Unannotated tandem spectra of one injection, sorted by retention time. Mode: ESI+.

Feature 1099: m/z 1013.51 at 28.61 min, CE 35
443.44:45;
538.32:53;
539.37:51;
556.49:999;
744.55:92;
978.59:76;
994.72:41;
995.68:147;
996.74:158

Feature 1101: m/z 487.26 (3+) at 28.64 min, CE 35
278.78:493;
357.30:264;
390.30:501;
397.32:299;
414.80:398;
457.31:307;
468.36:333;
471.39:410;
519.35:999;
584.48:494;
632.40:286;
673.93:321;
713.48:285;
747.52:621

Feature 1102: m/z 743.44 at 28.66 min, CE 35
255.20:244;
272.18:133;
320.15:175;
337.14:138;
436.17:169;
454.28:130;
472.23:87;
681.51:68;
699.59:487;
713.49:113;
724.94:331;
725.59:999;
726.52:144;
733.41:120

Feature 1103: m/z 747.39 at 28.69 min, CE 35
303.36:283;
390.21:690;
412.26:195;
427.14:707;
498.33:212;
519.41:268;
526.39:576;
631.90:243;
632.62:914;
702.30:238;
728.70:590;
729.54:999;
730.49:589;
737.68:271

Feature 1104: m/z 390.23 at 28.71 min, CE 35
129.06:280;
147.17:99;
186.10:440;
187.19:90;
204.08:999;
261.20:69;
337.27:179;
345.23:62;
354.24:71;
355.29:76;
371.37:90;
372.22:258;
373.13:91;
380.40:61

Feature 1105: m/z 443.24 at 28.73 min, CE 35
175.16:131;
212.15:138;
269.08:156;
329.30:150;
355.26:116;
365.17:127;
366.19:164;
372.24:138;
407.27:490;
408.33:242;
409.38:202;
424.36:149;
425.34:709;
426.33:999

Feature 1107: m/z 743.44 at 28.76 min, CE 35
255.14:271;
272.19:133;
320.11:186;
337.16:150;
436.15:192;
454.27:118;
472.31:104;
699.54:547;
713.62:113;
720.56:86;
724.92:314;
725.62:999;
726.61:146;
733.69:108

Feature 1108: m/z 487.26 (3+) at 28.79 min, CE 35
278.75:471;
357.29:253;
390.29:476;
397.27:305;
414.66:460;
457.28:360;
468.51:306;
469.29:274;
471.27:358;
519.33:999;
584.48:557;
673.90:267;
747.51:683;
828.50:247

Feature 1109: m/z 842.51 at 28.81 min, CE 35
255.28:107;
272.22:98;
385.36:92;
436.20:304;
454.24:150;
472.31:83;
535.32:223;
553.34:252;
571.36:86;
798.72:530;
812.65:194;
823.74:218;
824.66:999;
825.73:200

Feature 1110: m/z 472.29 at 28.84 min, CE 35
140.02:89;
158.13:99;
175.09:212;
212.18:125;
230.21:63;
254.29:144;
255.22:999;
272.18:416;
280.20:78;
442.25:235;
453.24:144;
454.28:359;
455.28:144;
462.36:67

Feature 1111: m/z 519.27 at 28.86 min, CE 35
204.16:64;
232.23:86;
239.11:62;
256.27:65;
303.23:93;
390.27:90;
446.30:183;
447.29:57;
480.15:138;
483.40:126;
500.71:189;
501.41:999;
510.14:421;
510.93:132

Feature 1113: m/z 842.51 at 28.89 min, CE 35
255.25:129;
272.24:139;
436.21:416;
454.25:184;
472.46:94;
535.33:233;
553.40:223;
571.48:97;
798.65:602;
807.61:110;
812.68:175;
823.74:235;
824.61:999;
825.60:203

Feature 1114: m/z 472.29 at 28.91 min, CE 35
140.10:94;
158.07:142;
175.17:191;
212.09:135;
254.32:141;
255.18:999;
272.17:451;
280.32:54;
436.26:87;
442.27:209;
453.34:122;
454.28:336;
455.30:96;
463.19:59

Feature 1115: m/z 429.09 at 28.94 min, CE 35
340.97:999;
358.64:105;
361.24:205;
385.35:56;
410.37:231;
411.28:142;
419.98:154

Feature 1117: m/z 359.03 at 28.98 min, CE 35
175.19:117;
187.27:58;
201.16:85;
229.09:120;
244.97:62;
269.08:75;
270.01:156;
270.99:64;
288.12:61;
311.22:126;
331.28:69;
340.30:268;
341.13:999;
342.18:97

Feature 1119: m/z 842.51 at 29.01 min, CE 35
255.20:149;
272.30:160;
436.26:411;
454.28:168;
472.44:131;
535.46:206;
553.44:231;
672.45:105;
780.60:121;
797.80:123;
798.70:596;
812.70:219;
824.14:220;
824.76:999

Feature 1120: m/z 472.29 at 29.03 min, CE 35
140.15:58;
158.06:88;
175.19:157;
212.12:132;
254.42:108;
255.21:999;
272.15:409;
280.21:65;
436.33:64;
442.30:189;
453.59:184;
454.41:287;
455.32:133;
462.88:101

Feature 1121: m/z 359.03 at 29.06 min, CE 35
175.15:165;
187.05:106;
201.11:91;
229.10:125;
269.11:109;
270.07:153;
271.14:96;
288.11:65;
311.23:122;
323.10:73;
331.20:97;
340.32:306;
341.14:999;
342.24:85

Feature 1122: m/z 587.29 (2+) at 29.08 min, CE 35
318.13:143;
361.22:626;
428.94:999;
496.34:154;
510.43:241;
568.40:133;
569.19:273;
570.25:120;
577.50:124;
578.63:78;
759.52:266;
813.45:311;
856.64:866;
857.74:146

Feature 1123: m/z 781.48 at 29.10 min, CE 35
244.10:157;
310.27:209;
425.19:700;
509.89:158;
510.51:252;
538.45:611;
553.45:820;
666.62:999;
748.58:256;
749.58:159;
762.72:618;
763.65:772;
764.70:394;
772.18:173

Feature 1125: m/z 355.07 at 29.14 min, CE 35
267.04:999;
284.92:163;
337.12:61

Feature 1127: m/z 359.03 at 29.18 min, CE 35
175.11:160;
187.11:93;
201.14:90;
229.19:120;
245.12:86;
269.02:148;
270.03:267;
271.07:76;
311.32:117;
323.02:76;
327.04:75;
340.50:340;
341.18:999;
342.19:105

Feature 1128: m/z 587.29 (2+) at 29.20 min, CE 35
318.17:100;
361.31:530;
428.87:999;
496.27:170;
510.46:255;
568.26:84;
569.20:183;
570.14:86;
577.73:77;
759.47:192;
813.42:280;
814.57:68;
856.58:687;
857.64:172

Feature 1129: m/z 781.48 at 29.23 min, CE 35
310.09:232;
407.09:241;
425.22:811;
510.50:209;
537.86:220;
538.47:657;
553.52:999;
665.97:292;
666.58:903;
748.96:504;
758.43:238;
762.68:467;
763.63:647;
764.55:243

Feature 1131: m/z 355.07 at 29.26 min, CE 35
266.99:999;
285.08:138;
337.12:51

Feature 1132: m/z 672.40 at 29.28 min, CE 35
232.09:125;
255.14:333;
272.23:130;
347.24:106;
383.28:71;
556.43:930;
557.47:492;
628.51:999;
637.60:95;
653.34:120;
654.45:627;
655.51:229;
662.29:82;
663.04:95

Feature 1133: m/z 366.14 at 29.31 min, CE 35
126.01:92;
138.02:267;
144.12:137;
167.99:114;
186.12:509;
203.45:86;
204.12:999;
347.41:64;
348.20:108

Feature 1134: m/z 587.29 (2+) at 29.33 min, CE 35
318.21:118;
361.27:635;
428.82:999;
429.45:132;
496.27:200;
510.52:290;
568.63:182;
569.40:135;
570.03:99;
759.52:273;
813.51:355;
814.61:140;
856.53:948;
857.63:220

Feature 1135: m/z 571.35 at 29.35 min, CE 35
212.26:98;
255.04:623;
272.32:251;
354.25:120;
368.35:164;
454.16:98;
525.16:95;
527.35:91;
535.78:97;
541.40:287;
552.76:394;
553.45:999;
554.40:376;
562.01:491

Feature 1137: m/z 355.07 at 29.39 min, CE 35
266.94:999;
284.86:178;
337.15:67

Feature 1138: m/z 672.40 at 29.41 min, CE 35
232.06:94;
255.23:326;
272.32:86;
347.24:83;
539.45:70;
556.40:999;
557.39:571;
628.46:916;
636.14:71;
653.61:246;
654.48:443;
655.42:295;
662.53:156;
663.46:119

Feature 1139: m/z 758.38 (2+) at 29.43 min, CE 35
361.26:999;
565.39:322;
626.39:232;
709.76:236;
713.85:224;
737.39:396;
740.33:393;
741.58:353;
744.73:285;
890.65:702;
891.65:255;
961.55:580;
962.60:242;
1090.72:211

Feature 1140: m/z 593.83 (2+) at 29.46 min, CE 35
323.22:131;
418.27:342;
470.24:437;
488.32:170;
489.36:135;
508.09:179;
575.35:90;
576.32:269;
585.18:266;
699.49:999;
700.52:299;
769.43:184;
846.58:709;
847.60:239

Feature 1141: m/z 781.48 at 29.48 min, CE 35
244.25:231;
310.29:194;
425.31:513;
510.30:231;
538.46:587;
553.48:999;
609.45:247;
666.45:812;
748.50:364;
749.27:273;
752.36:219;
762.74:641;
763.66:865;
764.61:293

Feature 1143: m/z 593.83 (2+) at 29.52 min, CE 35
323.17:97;
418.33:248;
423.97:103;
470.36:386;
488.29:140;
507.83:144;
575.21:191;
576.26:290;
584.81:211;
699.54:999;
700.56:180;
769.50:157;
846.51:693;
847.57:172

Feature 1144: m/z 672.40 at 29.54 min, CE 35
232.20:128;
255.13:314;
272.28:96;
347.22:107;
364.75:111;
365.45:241;
556.39:954;
557.42:583;
628.50:999;
637.42:106;
653.60:212;
654.49:535;
655.45:280;
662.69:383

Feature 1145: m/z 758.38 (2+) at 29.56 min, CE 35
537.27:394;
565.35:358;
709.61:364;
714.08:693;
719.60:447;
737.33:662;
739.73:999;
740.56:683;
744.52:359;
748.64:341;
848.34:565;
890.61:691;
961.70:769;
1090.73:450

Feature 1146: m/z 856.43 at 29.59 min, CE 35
344.26:72;
361.34:999;
496.32:116;
592.36:81;
662.52:179;
700.54:155;
742.15:92;
759.54:79;
796.65:159;
808.51:83;
820.54:71;
837.97:314;
838.66:696;
839.60:108

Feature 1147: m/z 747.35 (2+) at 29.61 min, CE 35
288.23:180;
390.31:256;
403.18:139;
632.52:480;
701.54:143;
711.49:165;
715.61:201;
729.16:999;
730.26:428;
737.60:205;
917.62:226;
1048.58:198;
1206.73:128;
1233.82:193

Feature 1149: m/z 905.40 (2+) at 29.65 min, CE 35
648.40:243;
705.43:411;
774.44:148;
791.86:176;
792.50:999;
793.52:297;
886.91:185;
887.72:790;
888.65:165;
1000.44:464;
1001.47:148;
1018.58:265;
1087.58:120;
1144.56:106

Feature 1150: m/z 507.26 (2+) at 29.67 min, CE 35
241.12:156;
258.13:293;
286.29:180;
440.99:88;
443.32:398;
444.32:134;
489.18:102;
498.26:119;
499.09:72;
554.24:113;
556.44:188;
571.29:115;
728.50:999;
729.47:283

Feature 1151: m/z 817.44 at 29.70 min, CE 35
441.13:51;
573.47:524;
684.68:103;
702.50:999;
746.70:62;
768.15:53;
773.43:99;
777.65:55;
782.66:74;
786.70:68;
787.53:57;
798.83:243;
799.67:391;
800.64:256

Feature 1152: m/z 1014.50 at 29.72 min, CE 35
347.22:93;
426.28:51;
443.33:71;
444.37:69;
538.62:60;
539.45:85;
556.45:999;
557.50:421;
978.61:86;
979.67:80;
980.67:57;
995.68:139;
996.67:237;
997.74:108

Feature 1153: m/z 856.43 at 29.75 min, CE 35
361.30:999;
496.42:66;
662.32:141;
700.54:137;
742.08:98;
759.40:77;
796.55:160;
803.98:66;
808.59:63;
820.56:91;
836.90:81;
837.71:216;
838.62:643;
839.61:165

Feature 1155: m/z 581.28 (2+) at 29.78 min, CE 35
204.12:122;
286.22:116;
390.35:200;
488.38:326;
519.36:162;
562.82:136;
563.60:105;
643.38:123;
747.47:399;
772.41:171;
876.53:999;
940.38:225;
958.48:129;
975.61:280

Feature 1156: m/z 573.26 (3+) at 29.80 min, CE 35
299.18:154;
327.05:57;
537.35:72;
554.20:50;
555.21:100;
556.12:64;
557.57:108;
564.02:50;
614.99:62;
687.58:60;
696.64:999;
778.00:67

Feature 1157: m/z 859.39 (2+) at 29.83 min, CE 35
299.19:518;
537.28:331;
696.37:972;
697.04:504;
778.28:345;
813.48:595;
841.68:999;
842.64:497;
928.50:331;
1113.68:808;
1114.71:452;
1181.54:334;
1228.73:573;
1391.84:356

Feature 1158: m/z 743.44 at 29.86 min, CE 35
255.18:217;
272.24:112;
320.22:147;
337.13:106;
436.15:183;
454.39:126;
699.51:504;
707.61:94;
713.51:102;
720.55:107;
724.79:460;
725.63:999;
726.55:113;
733.75:135

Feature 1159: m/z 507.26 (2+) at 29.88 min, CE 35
241.11:247;
258.13:410;
286.08:355;
441.05:99;
443.37:423;
444.33:360;
490.28:103;
499.09:179;
554.08:189;
556.46:148;
557.45:134;
571.24:151;
728.44:919;
729.47:999

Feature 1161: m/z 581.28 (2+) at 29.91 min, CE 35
204.11:119;
286.02:125;
390.34:230;
488.36:369;
519.50:175;
562.58:84;
563.30:93;
643.33:126;
747.47:370;
772.51:180;
876.51:999;
940.35:254;
958.44:126;
975.60:237

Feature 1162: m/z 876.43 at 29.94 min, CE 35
390.36:121;
413.17:68;
526.47:45;
538.00:44;
632.47:345;
637.28:42;
655.50:69;
673.48:44;
747.33:65;
840.60:43;
858.50:999

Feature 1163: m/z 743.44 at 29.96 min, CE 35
255.17:150;
272.26:82;
320.17:84;
337.06:111;
436.14:109;
699.50:392;
706.84:98;
711.69:85;
720.56:103;
724.73:233;
725.55:999;
726.51:189;
733.79:388;
734.54:83

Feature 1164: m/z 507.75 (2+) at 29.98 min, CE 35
241.15:233;
258.26:393;
286.06:314;
441.13:96;
443.35:391;
444.30:380;
498.24:94;
498.94:145;
554.31:122;
556.43:169;
557.39:110;
571.33:182;
728.52:999;
729.49:957

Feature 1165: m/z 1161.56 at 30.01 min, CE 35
632.55:547;
643.36:252;
698.19:618;
747.58:218;
771.87:265;
841.49:481;
859.55:224;
940.44:280;
947.45:281;
1046.70:968;
1125.66:259;
1143.00:311;
1143.75:995;
1144.75:999

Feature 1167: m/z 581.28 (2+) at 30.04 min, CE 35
204.16:88;
286.20:99;
390.31:198;
488.41:354;
519.29:181;
562.59:110;
563.35:101;
643.37:115;
747.46:351;
772.43:180;
876.49:999;
940.46:230;
958.59:112;
975.57:226

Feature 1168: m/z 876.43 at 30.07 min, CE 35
390.30:130;
413.07:82;
526.23:100;
537.88:44;
632.39:413;
637.29:60;
655.47:72;
673.23:48;
811.64:48;
820.14:47;
840.54:86;
857.96:316;
858.59:999;
859.69:50

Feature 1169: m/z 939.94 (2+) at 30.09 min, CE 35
347.26:226;
533.38:333;
691.43:669;
804.40:354;
826.10:193;
921.56:311;
922.25:497;
1075.68:999;
1162.74:819;
1188.62:271;
1290.79:213;
1346.67:269;
1391.85:232;
1532.97:287

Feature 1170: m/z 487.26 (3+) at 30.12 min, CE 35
278.75:333;
357.27:311;
390.31:410;
414.72:403;
457.38:413;
468.71:810;
469.33:453;
470.13:322;
471.39:415;
519.43:999;
584.46:410;
674.03:361;
747.46:573;
828.52:241

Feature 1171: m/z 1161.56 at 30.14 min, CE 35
453.79:209;
454.44:169;
632.50:254;
643.25:256;
698.18:335;
747.34:165;
811.16:172;
859.58:153;
940.48:207;
947.67:139;
1046.61:552;
1142.80:239;
1143.71:999;
1144.73:701

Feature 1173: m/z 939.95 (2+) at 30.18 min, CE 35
533.44:354;
589.42:247;
691.44:774;
804.40:539;
921.84:601;
922.61:323;
1075.69:959;
1162.74:999;
1188.73:504;
1290.78:348;
1346.62:279;
1391.97:199;
1514.70:225;
1532.55:305

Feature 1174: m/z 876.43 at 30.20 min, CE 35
390.35:89;
413.25:42;
526.26:60;
556.19:43;
632.46:378;
637.44:40;
655.26:73;
673.29:56;
747.52:95;
840.54:72;
857.87:171;
858.59:999

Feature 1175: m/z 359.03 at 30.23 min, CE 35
175.10:128;
201.22:68;
229.05:147;
269.09:181;
270.04:250;
271.07:65;
288.03:79;
311.36:88;
323.31:88;
324.29:70;
327.11:73;
340.30:259;
341.11:999;
342.20:101

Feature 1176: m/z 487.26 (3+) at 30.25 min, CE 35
278.73:407;
357.21:247;
390.31:386;
414.79:562;
457.35:362;
468.47:663;
469.39:999;
471.40:234;
478.50:233;
519.34:830;
584.45:484;
632.49:302;
674.12:390;
747.41:401

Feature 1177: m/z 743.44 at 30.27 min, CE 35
255.26:201;
272.17:162;
320.12:213;
375.19:151;
436.12:175;
699.47:741;
707.22:157;
711.99:173;
713.76:170;
724.93:991;
725.71:999;
726.53:312;
733.74:517;
734.77:156

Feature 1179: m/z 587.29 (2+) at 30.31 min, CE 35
318.21:88;
361.23:660;
428.84:999;
496.28:195;
510.42:313;
568.40:115;
569.09:114;
569.71:160;
578.19:87;
759.48:200;
813.44:318;
814.43:94;
856.49:846;
857.53:183

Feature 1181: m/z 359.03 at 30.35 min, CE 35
175.09:121;
201.21:107;
229.16:166;
245.03:109;
268.06:86;
269.03:167;
270.04:286;
271.12:83;
311.19:89;
326.99:68;
331.31:123;
340.44:444;
341.15:999;
342.16:111

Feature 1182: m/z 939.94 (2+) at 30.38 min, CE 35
347.13:180;
533.35:332;
691.46:686;
804.43:434;
921.42:178;
922.42:927;
1075.72:999;
1076.66:224;
1162.67:890;
1163.85:271;
1188.58:292;
1346.66:198;
1514.73:218;
1532.81:324

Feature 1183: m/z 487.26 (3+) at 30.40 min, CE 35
278.67:266;
357.43:306;
390.30:361;
397.27:339;
414.79:470;
457.55:430;
468.46:485;
469.30:999;
471.34:379;
519.37:720;
584.57:426;
632.47:259;
673.90:259;
747.52:702

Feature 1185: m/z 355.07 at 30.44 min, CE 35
267.01:999;
284.91:164;
337.06:53;
339.12:44

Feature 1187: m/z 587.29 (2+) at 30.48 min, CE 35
318.15:130;
361.22:590;
362.25:73;
428.90:999;
496.30:158;
510.34:190;
568.64:191;
569.36:182;
570.34:91;
578.08:125;
759.55:260;
813.43:284;
856.64:827;
857.75:177

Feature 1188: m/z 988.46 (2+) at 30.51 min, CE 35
491.29:98;
535.40:53;
606.47:155;
816.51:999;
887.56:84;
969.57:136;
970.67:212;
974.54:75;
1103.63:75;
1125.45:50;
1142.53:291;
1143.56:84;
1160.64:476;
1441.68:113

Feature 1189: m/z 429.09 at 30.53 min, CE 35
318.89:57;
341.03:999;
358.48:123;
361.32:219;
410.34:159;
411.24:90

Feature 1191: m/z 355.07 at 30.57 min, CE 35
267.03:999;
284.90:166;
337.17:51

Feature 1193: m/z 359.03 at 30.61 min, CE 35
175.14:96;
228.99:158;
267.94:66;
268.99:165;
270.00:224;
271.14:74;
311.23:75;
315.08:57;
324.28:57;
327.06:78;
331.41:63;
340.34:315;
341.13:999;
342.22:120

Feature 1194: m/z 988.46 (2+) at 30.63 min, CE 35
491.41:67;
535.40:114;
816.49:999;
817.55:116;
970.55:79;
974.56:99;
1124.43:72;
1125.46:91;
1142.59:263;
1143.56:121;
1160.02:69;
1160.65:263;
1161.70:129;
1441.73:83

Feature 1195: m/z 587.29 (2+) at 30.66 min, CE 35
318.15:116;
361.24:617;
362.27:92;
428.91:999;
496.30:167;
510.44:285;
568.38:136;
569.15:275;
570.06:123;
577.68:107;
759.49:181;
813.44:290;
856.56:868;
857.66:195

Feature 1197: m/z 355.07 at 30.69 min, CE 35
267.03:999;
284.86:176;
337.11:47

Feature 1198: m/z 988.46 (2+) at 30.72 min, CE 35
491.28:157;
606.38:164;
798.49:105;
816.58:999;
923.58:145;
969.44:272;
970.44:309;
971.68:102;
1103.90:107;
1124.70:109;
1125.56:131;
1142.55:350;
1143.74:108;
1160.52:584

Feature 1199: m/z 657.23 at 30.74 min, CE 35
204.04:286;
274.12:560;
292.06:369;
366.35:331;
495.34:410;
542.91:269;
621.16:296;
625.27:295;
630.33:335;
635.18:283;
638.63:999;
639.50:797;
647.59:868;
648.56:349

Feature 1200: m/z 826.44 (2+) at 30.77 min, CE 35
246.19:88;
556.42:999;
561.41:66;
655.55:75;
712.73:147;
791.51:62;
808.64:185;
809.83:172;
811.83:131;
812.64:95;
1069.63:72;
1140.71:121;
1406.82:167;
1407.85:93

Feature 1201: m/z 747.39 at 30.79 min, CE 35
390.32:368;
427.22:242;
519.41:164;
526.29:270;
632.43:527;
711.52:224;
716.39:201;
726.89:202;
728.67:528;
729.46:999;
730.45:595;
735.28:165;
737.47:210;
738.21:197

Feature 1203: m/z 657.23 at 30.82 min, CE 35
203.97:140;
274.20:557;
292.01:291;
366.08:319;
446.33:138;
495.20:363;
592.55:203;
634.76:166;
638.40:581;
639.26:553;
644.85:161;
646.78:145;
647.76:999;
648.61:305

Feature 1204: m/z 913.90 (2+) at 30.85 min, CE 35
702.17:98;
703.35:94;
704.50:100;
791.47:324;
807.75:83;
809.53:342;
869.62:86;
886.34:82;
887.33:140;
891.30:134;
895.82:999;
896.64:184;
1000.52:245;
1018.49:197

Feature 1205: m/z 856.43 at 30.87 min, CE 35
361.29:969;
496.28:90;
662.58:102;
700.45:178;
741.93:88;
759.55:85;
796.48:152;
820.72:134;
825.33:98;
837.51:232;
838.51:999;
839.60:161;
841.06:86;
846.68:94

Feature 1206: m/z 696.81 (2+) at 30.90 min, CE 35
255.19:247;
557.55:299;
564.07:999;
583.08:145;
585.27:232;
603.30:210;
678.58:755;
679.57:671;
680.67:159;
687.74:434;
784.41:186;
790.57:350;
1126.76:142;
1277.62:290

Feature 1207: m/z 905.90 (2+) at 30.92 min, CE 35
631.40:277;
705.44:148;
774.42:90;
791.70:196;
792.55:349;
793.58:278;
886.89:136;
887.76:999;
888.66:243;
889.76:122;
1000.49:220;
1018.65:154;
1144.57:136;
1162.59:157

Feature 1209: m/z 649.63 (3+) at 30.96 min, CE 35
283.23:68;
311.01:57;
534.42:123;
631.18:88;
632.15:98;
637.69:183;
640.33:100;
724.95:49;
775.62:81;
801.00:60;
809.95:93;
819.13:999

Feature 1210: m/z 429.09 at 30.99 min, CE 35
319.03:54;
341.05:999;
358.70:109;
361.30:144;
410.41:142;
411.31:89

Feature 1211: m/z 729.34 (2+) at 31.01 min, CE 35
232.20:125;
347.23:178;
556.51:142;
557.43:999;
558.40:255;
592.46:147;
644.89:86;
645.60:102;
712.30:190;
713.17:107;
867.46:68;
876.66:109;
1031.59:86;
1161.84:81

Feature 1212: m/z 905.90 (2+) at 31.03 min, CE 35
631.44:310;
705.32:118;
706.41:91;
792.42:318;
793.47:340;
879.02:87;
887.33:363;
888.32:999;
889.48:100;
1000.52:201;
1018.69:131;
1019.71:100;
1144.48:120;
1162.61:177

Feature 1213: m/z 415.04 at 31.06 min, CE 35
300.35:53;
327.01:999;
344.67:116;
386.90:47;
396.45:173;
397.24:96;
399.21:50

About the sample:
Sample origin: Homo sapiens
MS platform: Thermo LTQ XL
Treatment: exercise on treadmill
Method: gel loaded with 2ug_Protein
Material: sweat
Fraction: gel slice H
Sample: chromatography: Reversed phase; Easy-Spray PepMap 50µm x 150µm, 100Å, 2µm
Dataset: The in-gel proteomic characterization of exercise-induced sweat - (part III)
